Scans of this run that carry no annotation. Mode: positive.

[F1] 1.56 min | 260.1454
85.062 / 8
124.084 / 6
125.094 / 21
132.095 / 6
143.105 / 32
171.084 / 41
175.977 / 5
180.023 / 5
180.050 / 6
180.091 / 100
199.064 / 17
201.988 / 6
217.074 / 18
231.043 / 6
241.039 / 7
242.016 / 6
243.035 / 14
244.119 / 6

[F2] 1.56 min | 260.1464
97.097 / 3
125.092 / 9
143.105 / 23
171.084 / 44
177.078 / 4
180.090 / 100
181.050 / 4
188.981 / 6
189.997 / 6
199.065 / 12
215.909 / 4
216.182 / 4
217.046 / 4
217.073 / 11
231.077 / 7
232.044 / 4
242.017 / 4
243.025 / 6

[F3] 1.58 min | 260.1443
125.093 / 17
143.103 / 41
150.967 / 7
159.077 / 8
162.079 / 14
171.083 / 57
179.920 / 7
180.089 / 100
181.054 / 7
181.093 / 9
188.980 / 13
195.074 / 7
199.066 / 17
200.983 / 12
217.077 / 15
223.047 / 12
231.085 / 7
243.037 / 26

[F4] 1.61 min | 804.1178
183.098 / 100
184.100 / 13
562.479 / 3
644.009 / 20
645.020 / 3

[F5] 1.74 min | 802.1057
179.066 / 5
181.083 / 100
182.086 / 8
183.096 / 61
184.103 / 6
384.804 / 6
447.666 / 5
474.022 / 5
543.785 / 8
573.409 / 5
579.765 / 5
592.864 / 7
599.433 / 6
611.059 / 6
620.418 / 6
644.002 / 21
645.027 / 12
688.677 / 5

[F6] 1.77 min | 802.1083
181.080 / 100
182.081 / 8
183.099 / 41
184.100 / 6
198.089 / 4
383.015 / 6
426.814 / 4
444.504 / 4
524.045 / 5
529.038 / 5
551.477 / 5
553.315 / 4
583.447 / 7
590.573 / 5
622.028 / 6
644.007 / 21
645.026 / 4
729.816 / 4

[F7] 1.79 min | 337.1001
158.021 / 3
179.065 / 2
181.082 / 100
182.086 / 4
189.992 / 2
191.023 / 2
216.999 / 4
233.076 / 3
256.043 / 2
261.073 / 2
292.052 / 2
313.040 / 2
335.227 / 2

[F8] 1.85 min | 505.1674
118.077 / 8
175.046 / 8
185.043 / 7
187.028 / 7
215.064 / 9
221.057 / 9
229.917 / 8
268.006 / 8
277.032 / 8
303.119 / 8
339.041 / 8
349.128 / 8
363.012 / 7
386.047 / 17
394.071 / 8
429.049 / 8
492.290 / 8
505.170 / 100

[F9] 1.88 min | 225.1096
138.040 / 11
139.099 / 8
146.018 / 7
147.048 / 11
159.030 / 5
183.922 / 6
185.043 / 11
191.967 / 9
207.097 / 8
220.992 / 7
225.110 / 100

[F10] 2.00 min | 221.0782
90.947 / 10
105.028 / 7
106.032 / 7
107.083 / 5
126.090 / 5
143.058 / 6
160.058 / 8
167.101 / 12
179.058 / 8
180.946 / 5
186.094 / 7
193.083 / 6
205.077 / 8
214.936 / 6
221.078 / 100

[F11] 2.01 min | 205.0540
134.093 / 31
139.046 / 41
146.062 / 39
147.004 / 31
147.042 / 100
148.038 / 27
175.049 / 36
177.091 / 25
183.061 / 33
188.133 / 27
191.055 / 23
201.133 / 23
205.057 / 100

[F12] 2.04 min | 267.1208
105.065 / 8
107.006 / 8
118.085 / 6
165.056 / 5
165.894 / 7
169.045 / 9
177.021 / 8
206.031 / 11
210.967 / 5
219.019 / 6
242.908 / 8
244.914 / 6
246.065 / 6
249.114 / 7
267.121 / 100

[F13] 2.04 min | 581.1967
147.042 / 6
151.040 / 7
163.045 / 7
210.917 / 5
267.121 / 19
270.062 / 6
287.073 / 6
289.070 / 9
303.088 / 100
304.092 / 20
331.190 / 7
337.105 / 17
365.014 / 7
370.961 / 9
383.337 / 5
435.127 / 14
472.216 / 6
536.522 / 6

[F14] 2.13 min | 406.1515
104.066 / 3
123.039 / 4
139.038 / 4
151.036 / 13
152.038 / 3
165.050 / 2
181.048 / 2
207.098 / 3
209.113 / 2
219.081 / 2
223.094 / 5
233.079 / 4
239.060 / 4
260.078 / 2
303.038 / 3
303.085 / 100
304.090 / 16
320.096 / 2

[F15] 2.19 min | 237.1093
113.022 / 6
134.074 / 5
137.097 / 12
143.997 / 7
158.043 / 7
159.961 / 5
161.062 / 6
179.066 / 9
180.065 / 9
198.049 / 7
202.081 / 5
206.032 / 7
214.020 / 9
216.952 / 7
219.102 / 5
226.060 / 8
228.081 / 7
237.109 / 100

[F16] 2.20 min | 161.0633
96.996 / 6
113.960 / 9
117.033 / 11
126.041 / 9
129.039 / 6
139.050 / 6
141.956 / 7
147.045 / 10
148.055 / 23
161.063 / 100

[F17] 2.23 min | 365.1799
167.069 / 2
181.049 / 2
183.068 / 3
208.088 / 2
219.099 / 2
219.126 / 1
232.114 / 2
236.012 / 1
264.077 / 1
268.087 / 1
269.010 / 2
270.059 / 2
317.028 / 1
347.165 / 23
348.172 / 4
349.177 / 1
363.173 / 3
365.179 / 100

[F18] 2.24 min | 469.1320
97.022 / 4
166.050 / 3
177.133 / 4
179.078 / 3
181.089 / 4
225.110 / 4
253.109 / 4
261.104 / 5
267.112 / 3
282.087 / 3
283.156 / 6
295.128 / 3
318.094 / 3
336.087 / 3
407.132 / 11
466.138 / 4
466.199 / 4
469.134 / 100

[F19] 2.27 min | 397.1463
114.048 / 6
135.040 / 5
175.064 / 6
201.089 / 8
204.069 / 6
223.089 / 5
241.141 / 8
245.051 / 6
259.143 / 6
286.995 / 7
287.088 / 6
290.085 / 7
293.095 / 7
319.114 / 11
338.040 / 7
341.120 / 7
395.140 / 10
397.146 / 100

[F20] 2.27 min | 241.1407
95.041 / 6
99.041 / 8
109.058 / 7
119.077 / 9
123.077 / 7
146.106 / 9
147.114 / 6
159.966 / 7
163.112 / 7
167.066 / 10
177.090 / 7
194.123 / 7
200.074 / 10
205.086 / 8
208.057 / 11
222.073 / 7
223.145 / 13
241.140 / 100

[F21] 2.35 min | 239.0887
84.954 / 8
105.034 / 7
111.075 / 8
123.077 / 8
123.093 / 10
125.013 / 9
149.100 / 10
163.077 / 17
163.114 / 9
169.094 / 7
184.048 / 8
192.034 / 9
195.099 / 11
205.080 / 13
214.122 / 8
220.097 / 14
221.110 / 9
239.087 / 100

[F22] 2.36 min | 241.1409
79.046 / 6
95.080 / 4
99.042 / 5
99.093 / 4
109.057 / 3
125.084 / 4
138.963 / 4
159.969 / 4
161.058 / 3
164.073 / 4
171.011 / 4
177.053 / 3
205.122 / 5
206.097 / 6
209.077 / 6
212.050 / 4
219.080 / 4
241.140 / 100

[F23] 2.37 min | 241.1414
99.041 / 3
107.084 / 3
113.065 / 5
126.053 / 35
137.094 / 5
147.063 / 3
149.084 / 3
159.080 / 5
165.089 / 3
182.089 / 3
185.046 / 3
194.052 / 3
197.124 / 5
200.084 / 3
223.109 / 8
225.147 / 3
239.094 / 3
241.140 / 100

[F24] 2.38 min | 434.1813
123.040 / 3
151.038 / 17
152.051 / 5
165.054 / 5
167.069 / 2
181.047 / 5
187.079 / 2
197.053 / 2
203.140 / 4
210.091 / 3
227.094 / 3
251.126 / 4
253.085 / 2
303.087 / 100
304.089 / 15
305.084 / 3
317.676 / 3
418.124 / 3

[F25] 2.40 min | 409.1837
106.029 / 6
124.035 / 3
141.053 / 3
175.127 / 3
207.143 / 3
229.117 / 6
231.101 / 5
235.094 / 3
243.057 / 3
249.113 / 30
250.065 / 6
250.116 / 8
261.074 / 3
268.083 / 13
278.159 / 3
349.182 / 5
407.189 / 54
409.185 / 100

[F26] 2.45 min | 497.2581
156.010 / 4
181.051 / 9
227.099 / 3
229.126 / 3
271.030 / 3
277.102 / 3
283.155 / 6
309.141 / 5
321.103 / 3
337.099 / 4
351.153 / 3
409.173 / 5
453.202 / 4
454.187 / 3
479.251 / 10
495.165 / 5
495.240 / 5
497.260 / 100

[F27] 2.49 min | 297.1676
133.068 / 7
179.110 / 6
193.139 / 5
195.066 / 3
209.143 / 5
211.075 / 4
244.065 / 3
248.053 / 3
250.845 / 4
254.071 / 3
256.882 / 3
263.160 / 4
279.123 / 9
279.154 / 12
281.148 / 4
295.114 / 6
295.151 / 15
297.169 / 100

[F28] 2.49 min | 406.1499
100.044 / 8
106.027 / 14
124.036 / 17
145.005 / 7
169.060 / 7
187.076 / 10
195.032 / 8
207.143 / 10
219.093 / 10
235.093 / 8
249.110 / 39
250.073 / 15
263.088 / 7
268.078 / 40
320.671 / 8
334.093 / 7
373.125 / 8
406.152 / 100

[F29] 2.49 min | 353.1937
175.136 / 8
181.049 / 8
182.053 / 8
197.077 / 11
238.119 / 7
248.101 / 7
249.101 / 6
250.114 / 7
252.989 / 9
274.090 / 11
281.099 / 7
290.123 / 7
318.988 / 7
328.145 / 9
351.071 / 13
351.122 / 12
351.176 / 17
353.194 / 100

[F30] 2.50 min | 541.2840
151.037 / 12
181.048 / 7
225.106 / 10
231.101 / 5
237.117 / 6
249.114 / 16
250.110 / 6
267.157 / 15
281.139 / 12
283.151 / 41
284.156 / 9
297.173 / 8
313.088 / 6
337.108 / 14
497.235 / 6
523.279 / 12
539.184 / 47
541.282 / 100

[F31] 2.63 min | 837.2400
156.010 / 16
249.112 / 10
267.123 / 6
283.154 / 2
285.021 / 100
286.024 / 13
287.017 / 38
288.021 / 4
575.220 / 3

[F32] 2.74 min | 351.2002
89.055 / 31
109.057 / 10
133.084 / 33
144.076 / 28
167.065 / 17
175.099 / 9
177.110 / 23
210.115 / 14
221.116 / 11
223.021 / 9
223.135 / 14
240.936 / 12
271.140 / 13
293.070 / 9
310.089 / 100
319.099 / 17
349.162 / 18
349.192 / 13

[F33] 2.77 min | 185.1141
121.098 / 5
123.111 / 6
126.950 / 4
127.089 / 5
132.966 / 5
138.102 / 6
145.927 / 4
148.079 / 4
159.078 / 4
161.944 / 4
164.075 / 4
165.052 / 5
167.111 / 5
174.087 / 6
175.066 / 6
181.125 / 6
181.945 / 6
185.113 / 100

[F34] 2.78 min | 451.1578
137.082 / 11
181.049 / 14
207.103 / 16
208.070 / 11
209.077 / 16
216.045 / 11
225.071 / 29
226.087 / 18
233.080 / 11
242.148 / 11
245.056 / 12
255.102 / 11
267.147 / 18
268.109 / 15
291.085 / 16
371.099 / 23
449.203 / 11
451.159 / 100

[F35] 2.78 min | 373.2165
107.081 / 2
109.098 / 8
119.084 / 5
121.095 / 2
123.078 / 2
133.099 / 7
135.115 / 21
137.093 / 10
149.133 / 2
151.147 / 4
165.161 / 3
175.146 / 17
176.150 / 2
191.141 / 5
193.158 / 29
194.162 / 4
211.169 / 100
212.175 / 13

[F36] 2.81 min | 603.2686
227.059 / 6
245.070 / 11
246.070 / 3
263.080 / 11
307.151 / 3
415.164 / 100
416.169 / 28
417.169 / 4
433.176 / 5

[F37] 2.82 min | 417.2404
89.056 / 73
90.062 / 22
133.084 / 59
144.076 / 83
155.098 / 16
166.088 / 77
167.067 / 16
177.114 / 40
188.103 / 56
210.121 / 15
227.061 / 17
245.069 / 80
254.141 / 24
263.079 / 62
324.103 / 34
401.162 / 24
415.106 / 31
415.167 / 100

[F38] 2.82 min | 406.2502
80.051 / 25
89.055 / 66
102.063 / 54
124.074 / 20
133.084 / 100
146.090 / 24
151.040 / 15
155.095 / 52
177.111 / 58
178.113 / 17
189.131 / 16
199.122 / 43
220.120 / 17
221.078 / 17
221.139 / 37
243.153 / 16
257.052 / 19
267.078 / 25

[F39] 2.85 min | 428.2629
80.045 / 10
87.024 / 8
89.057 / 88
102.063 / 11
124.079 / 32
125.063 / 11
133.083 / 100
155.097 / 21
165.082 / 10
177.112 / 41
183.107 / 13
184.105 / 10
187.109 / 9
199.125 / 15
221.143 / 22
232.062 / 9
393.231 / 9
426.224 / 11

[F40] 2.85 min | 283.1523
85.023 / 5
99.039 / 3
109.059 / 4
127.116 / 4
137.095 / 4
156.008 / 5
165.091 / 9
175.026 / 4
175.112 / 7
177.089 / 5
183.091 / 6
190.081 / 7
207.142 / 4
235.057 / 7
246.148 / 4
263.155 / 5
281.132 / 7
283.150 / 100

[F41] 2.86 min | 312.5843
125.093 / 19
149.057 / 26
181.050 / 22
197.057 / 13
199.076 / 25
211.080 / 17
213.090 / 14
223.074 / 44
224.082 / 12
237.090 / 48
238.102 / 9
250.097 / 13
251.108 / 19
261.129 / 19
279.140 / 100
295.137 / 17
297.153 / 44
301.073 / 10

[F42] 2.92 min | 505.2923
80.052 / 11
89.055 / 99
90.056 / 12
133.084 / 84
144.077 / 86
153.086 / 13
155.096 / 14
166.087 / 96
177.111 / 88
188.102 / 100
210.114 / 36
221.139 / 24
232.133 / 30
254.146 / 17
293.137 / 17
502.267 / 19
503.266 / 15
505.298 / 19

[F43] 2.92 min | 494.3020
87.040 / 25
89.055 / 83
123.044 / 16
124.078 / 27
133.083 / 100
134.090 / 21
146.088 / 14
151.039 / 14
155.097 / 48
177.109 / 67
210.124 / 14
221.142 / 31
233.078 / 23
281.131 / 38
283.153 / 39
284.153 / 13
457.225 / 13
491.272 / 17

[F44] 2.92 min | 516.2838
89.057 / 3
121.099 / 2
133.083 / 3
133.103 / 3
151.105 / 2
163.062 / 2
191.142 / 4
193.157 / 3
209.155 / 10
211.170 / 9
233.076 / 3
307.106 / 2
307.152 / 9
309.169 / 5
505.291 / 6
513.272 / 9
514.281 / 4
516.283 / 100

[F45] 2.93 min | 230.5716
105.030 / 100
106.034 / 7
145.016 / 5
149.057 / 19
150.061 / 10
160.988 / 19
163.028 / 13
179.000 / 24
181.037 / 8
184.003 / 3
197.011 / 36
198.015 / 5
207.054 / 13
208.056 / 4
212.100 / 2
215.021 / 30
216.026 / 4
225.065 / 10

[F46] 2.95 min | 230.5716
105.030 / 100
106.032 / 10
145.016 / 10
149.058 / 20
150.060 / 6
160.989 / 21
163.027 / 19
178.999 / 28
181.036 / 11
195.059 / 3
197.011 / 27
198.014 / 3
207.055 / 16
212.103 / 4
215.021 / 24
216.027 / 3
223.033 / 3
225.062 / 11

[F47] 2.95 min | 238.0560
105.029 / 100
106.033 / 8
140.967 / 7
149.057 / 73
149.100 / 8
150.065 / 8
159.952 / 7
163.073 / 11
179.147 / 7
183.972 / 9
194.971 / 8
196.953 / 10
200.978 / 7
211.093 / 7
212.972 / 12
212.994 / 11
220.990 / 15
221.119 / 16

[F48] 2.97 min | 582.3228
89.056 / 3
133.084 / 6
134.093 / 2
144.073 / 2
166.088 / 3
181.050 / 4
184.072 / 2
188.107 / 2
268.079 / 3
351.181 / 2
353.084 / 2
571.830 / 4
579.176 / 2
579.252 / 1
579.314 / 7
579.822 / 6
580.344 / 3
582.323 / 100

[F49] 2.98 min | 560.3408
89.055 / 84
102.065 / 12
124.077 / 14
133.083 / 100
146.090 / 13
155.102 / 23
177.111 / 56
199.131 / 27
221.140 / 18
233.077 / 16
337.108 / 14
349.159 / 28
349.209 / 15
351.177 / 59
351.209 / 46
353.194 / 14
549.832 / 14
557.289 / 27

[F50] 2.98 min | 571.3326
89.055 / 65
133.082 / 100
134.087 / 22
144.075 / 41
166.087 / 45
177.108 / 42
181.049 / 29
185.078 / 17
188.104 / 36
210.115 / 49
221.138 / 17
232.126 / 24
254.146 / 23
365.137 / 37
568.302 / 24
569.212 / 18
569.278 / 20
569.324 / 41

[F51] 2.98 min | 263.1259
111.080 / 11
115.005 / 8
122.101 / 9
149.128 / 7
156.139 / 11
159.114 / 8
165.093 / 10
167.069 / 10
170.053 / 7
180.082 / 8
184.096 / 14
203.093 / 8
205.136 / 7
211.054 / 10
214.107 / 8
245.133 / 11
247.139 / 12
263.125 / 100

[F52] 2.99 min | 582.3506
80.049 / 15
89.056 / 100
102.065 / 14
107.047 / 14
124.078 / 40
131.069 / 17
133.083 / 74
146.091 / 22
155.097 / 24
177.110 / 81
199.124 / 37
221.137 / 50
243.149 / 20
265.157 / 15
267.155 / 18
268.084 / 69
579.346 / 16
580.348 / 13

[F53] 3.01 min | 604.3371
80.050 / 8
89.056 / 40
102.065 / 8
133.084 / 51
155.097 / 12
168.107 / 7
177.111 / 21
181.047 / 10
188.108 / 7
199.124 / 20
221.136 / 23
243.148 / 9
351.181 / 15
365.133 / 10
373.130 / 7
601.324 / 14
602.364 / 13
604.337 / 100

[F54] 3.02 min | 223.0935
85.032 / 7
95.049 / 5
120.053 / 5
138.053 / 5
145.013 / 5
163.028 / 5
163.123 / 6
165.082 / 7
167.071 / 5
176.106 / 12
184.089 / 6
195.063 / 7
197.004 / 6
204.102 / 10
205.125 / 8
205.161 / 6
212.103 / 6
223.093 / 100

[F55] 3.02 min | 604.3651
89.054 / 86
107.043 / 21
133.081 / 77
155.091 / 27
177.112 / 54
222.141 / 25
277.104 / 100
283.167 / 25
323.183 / 29
337.104 / 28
338.116 / 22
349.164 / 24
351.180 / 51
351.214 / 27
365.136 / 27
381.912 / 21
393.194 / 23
399.664 / 21

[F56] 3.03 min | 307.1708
107.045 / 35
117.065 / 6
131.047 / 21
133.061 / 15
143.066 / 7
147.075 / 7
155.102 / 5
159.077 / 8
173.094 / 15
174.097 / 7
187.108 / 10
188.116 / 7
189.128 / 8
214.132 / 9
255.184 / 5
290.208 / 7
305.136 / 100
307.173 / 57

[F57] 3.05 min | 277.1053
121.103 / 1
137.082 / 1
145.137 / 2
153.095 / 2
163.076 / 2
166.069 / 2
175.106 / 2
179.072 / 1
185.075 / 1
217.035 / 2
218.051 / 1
223.125 / 1
233.048 / 2
236.898 / 1
237.095 / 2
264.140 / 2
269.116 / 2
277.105 / 100

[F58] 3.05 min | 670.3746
133.081 / 6
149.060 / 5
159.082 / 5
163.077 / 9
166.089 / 4
177.088 / 9
177.113 / 9
195.104 / 4
211.097 / 6
221.118 / 8
227.136 / 4
361.206 / 5
659.377 / 4
667.362 / 7
667.896 / 11
668.371 / 5
668.399 / 5
670.376 / 100

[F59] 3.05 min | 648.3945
89.054 / 27
133.084 / 70
151.037 / 17
181.046 / 41
188.107 / 25
199.120 / 49
221.138 / 50
335.185 / 26
337.109 / 100
339.181 / 21
365.194 / 34
379.185 / 30
385.128 / 17
393.235 / 21
429.273 / 18
515.139 / 24
645.745 / 21
646.245 / 20

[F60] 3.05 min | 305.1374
100.052 / 8
131.044 / 9
135.079 / 8
145.057 / 8
175.077 / 9
191.025 / 9
208.091 / 10
218.079 / 11
223.073 / 14
231.081 / 10
235.077 / 36
249.182 / 8
250.100 / 10
263.100 / 9
282.132 / 9
297.167 / 10
303.080 / 8
305.138 / 100

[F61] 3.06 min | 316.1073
105.032 / 7
107.042 / 11
123.057 / 6
149.058 / 100
150.061 / 9
187.976 / 5
188.069 / 10
219.160 / 6
225.088 / 6
250.084 / 13
251.178 / 6
259.092 / 18
260.119 / 6
279.159 / 7
291.035 / 7
297.157 / 6
314.155 / 6
316.107 / 47

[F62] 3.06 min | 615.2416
81.030 / 2
127.072 / 2
133.088 / 2
169.084 / 2
247.150 / 2
275.144 / 2
309.152 / 2
316.103 / 4
369.226 / 2
391.173 / 2
456.780 / 2
562.149 / 2
612.231 / 3
612.335 / 3
612.734 / 2
613.244 / 2
613.379 / 2
615.242 / 100

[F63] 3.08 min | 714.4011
79.048 / 9
131.081 / 9
133.064 / 10
133.083 / 18
167.106 / 8
177.119 / 10
233.144 / 9
271.107 / 12
281.154 / 8
383.215 / 9
415.226 / 8
426.254 / 8
505.298 / 8
521.469 / 7
711.381 / 10
711.934 / 22
712.400 / 8
714.399 / 100

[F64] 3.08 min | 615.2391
107.046 / 7
121.060 / 26
139.073 / 100
187.110 / 9
255.074 / 6
281.147 / 13
283.115 / 8
301.127 / 42
302.134 / 15
305.147 / 12
308.170 / 6
317.176 / 7
611.336 / 6
612.351 / 8
613.271 / 10
613.323 / 15
613.365 / 20
615.241 / 80

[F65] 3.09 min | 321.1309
77.033 / 2
153.089 / 6
158.020 / 2
163.077 / 3
181.085 / 2
199.151 / 3
206.044 / 3
218.068 / 2
244.094 / 2
247.082 / 3
281.148 / 2
283.096 / 2
302.132 / 2
305.101 / 3
319.116 / 8
319.151 / 8
319.184 / 5
321.132 / 100

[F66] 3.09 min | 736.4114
107.082 / 16
155.097 / 20
171.122 / 24
177.113 / 19
221.142 / 30
224.136 / 22
249.143 / 19
283.169 / 16
324.192 / 18
349.205 / 22
351.203 / 21
357.105 / 17
391.205 / 24
392.213 / 21
393.190 / 20
514.742 / 19
613.567 / 17
736.410 / 100

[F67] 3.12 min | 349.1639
109.065 / 13
125.051 / 22
149.089 / 17
165.055 / 18
183.105 / 44
199.109 / 14
207.102 / 24
211.135 / 30
234.182 / 13
239.139 / 17
257.129 / 22
305.176 / 30
313.133 / 16
319.147 / 20
319.360 / 15
335.145 / 16
347.133 / 23
347.182 / 100

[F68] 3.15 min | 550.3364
89.056 / 20
133.082 / 54
155.098 / 19
177.111 / 22
233.082 / 18
243.149 / 17
249.150 / 23
267.158 / 23
307.162 / 15
307.209 / 15
325.201 / 28
337.108 / 100
338.108 / 27
349.171 / 15
358.133 / 14
375.132 / 16
547.255 / 17
548.259 / 18

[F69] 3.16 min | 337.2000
93.065 / 2
97.061 / 1
121.089 / 1
131.081 / 1
135.111 / 1
165.104 / 2
181.032 / 1
191.150 / 1
196.082 / 1
207.129 / 2
245.098 / 1
253.139 / 1
256.114 / 1
266.079 / 1
317.181 / 1
335.181 / 16
335.216 / 6
337.199 / 100

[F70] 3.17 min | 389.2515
139.071 / 3
161.121 / 3
167.049 / 3
172.074 / 3
191.100 / 3
211.105 / 4
275.204 / 4
287.088 / 3
291.103 / 3
304.151 / 4
315.225 / 3
333.166 / 4
337.108 / 3
341.212 / 3
347.178 / 3
369.134 / 5
387.173 / 4
389.252 / 100

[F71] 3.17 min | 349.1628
133.100 / 1
137.110 / 1
155.104 / 1
175.005 / 1
175.110 / 1
179.168 / 1
182.056 / 1
200.048 / 1
207.057 / 1
207.096 / 4
237.084 / 1
271.129 / 1
277.137 / 1
294.218 / 2
315.202 / 2
333.208 / 2
347.187 / 4
349.162 / 100

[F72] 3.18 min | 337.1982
83.016 / 1
141.054 / 1
149.013 / 1
163.108 / 1
165.048 / 1
169.081 / 2
195.068 / 1
249.170 / 2
265.148 / 2
267.128 / 1
277.104 / 2
277.134 / 2
279.121 / 2
285.965 / 2
309.160 / 1
335.183 / 14
335.224 / 9
337.198 / 100

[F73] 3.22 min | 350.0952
109.061 / 38
147.079 / 24
156.105 / 27
207.101 / 55
211.134 / 32
216.161 / 25
217.050 / 45
219.096 / 28
236.074 / 38
309.066 / 55
326.041 / 26
327.073 / 70
333.204 / 41
343.048 / 100
344.057 / 35
345.049 / 32
345.095 / 27
348.155 / 28

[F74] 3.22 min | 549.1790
124.077 / 6
149.051 / 6
149.100 / 6
167.065 / 6
211.093 / 6
227.124 / 6
267.157 / 6
269.138 / 6
281.148 / 7
297.073 / 100
299.073 / 10
321.172 / 6
337.106 / 27
351.181 / 7
373.197 / 5
533.151 / 6
534.220 / 6
547.303 / 11

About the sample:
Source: Homo sapiens
Instrument: maXis
Sample: material: skin; clinical group: healthy
Study: DrugMetabolism
